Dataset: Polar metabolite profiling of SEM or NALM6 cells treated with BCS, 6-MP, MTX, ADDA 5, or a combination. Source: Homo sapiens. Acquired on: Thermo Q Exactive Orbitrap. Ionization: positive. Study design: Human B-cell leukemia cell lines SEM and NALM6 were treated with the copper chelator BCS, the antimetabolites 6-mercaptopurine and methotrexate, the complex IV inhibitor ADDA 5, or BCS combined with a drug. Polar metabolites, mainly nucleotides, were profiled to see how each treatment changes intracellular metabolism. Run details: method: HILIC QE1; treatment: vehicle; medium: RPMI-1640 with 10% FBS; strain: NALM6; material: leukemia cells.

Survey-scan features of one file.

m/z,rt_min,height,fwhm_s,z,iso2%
307.066,10.59,9.4e4,11,-,-
470.114,10.59,7.9e4,47,-,-
143.039,10.59,6.1e4,26,-,-
330.029,10.59,5.9e4,25,-,-
243.049,10.59,5.3e4,7,-,-
482.996,10.59,5.2e4,26,-,-
208.045,10.62,2.6e5,52,-,-
388.048,10.62,7.0e4,16,-,-
363.053,10.65,4.8e4,20,-,-
150.026,10.65,4.3e4,29,-,-
680.479,10.67,4.2e4,67,-,-
176.082,10.67,3.5e4,8,-,-
451.119,10.70,5.5e5,21,1,-
229.045,10.70,5.3e5,25,1,-
242.641,10.70,3.4e5,16,-,-
230.027,10.70,2.2e5,36,-,-
251.027,10.70,1.1e5,13,-,-
484.276,10.70,9.8e4,20,-,-
183.040,10.70,7.2e4,26,-,-
189.196,10.70,4.6e4,61,-,-
147.028,10.73,1.5e5,65,-,-
410.092,10.73,8.5e4,18,-,-
246.001,10.73,8.0e4,31,-,-
706.368,10.73,7.2e4,36,-,-
513.119,10.73,6.8e4,25,-,-
425.084,10.73,4.0e4,15,-,-
192.077,10.73,3.5e4,13,-,-
529.140,10.75,3.9e4,15,-,-
347.072,10.78,5.2e5,15,-,-
172.024,10.78,1.2e5,64,-,-
361.087,10.78,8.7e4,28,-,-
404.025,10.78,6.4e4,13,-,-
243.143,10.78,5.0e4,20,-,-
502.000,10.78,4.4e4,13,-,-
123.091,10.78,4.2e4,11,-,-
450.087,10.78,3.6e4,20,-,-
420.115,10.78,3.5e4,20,-,-
209.055,10.78,3.4e4,31,-,-
550.169,10.78,3.2e4,11,-,-
706.081,10.81,5.5e4,20,-,-
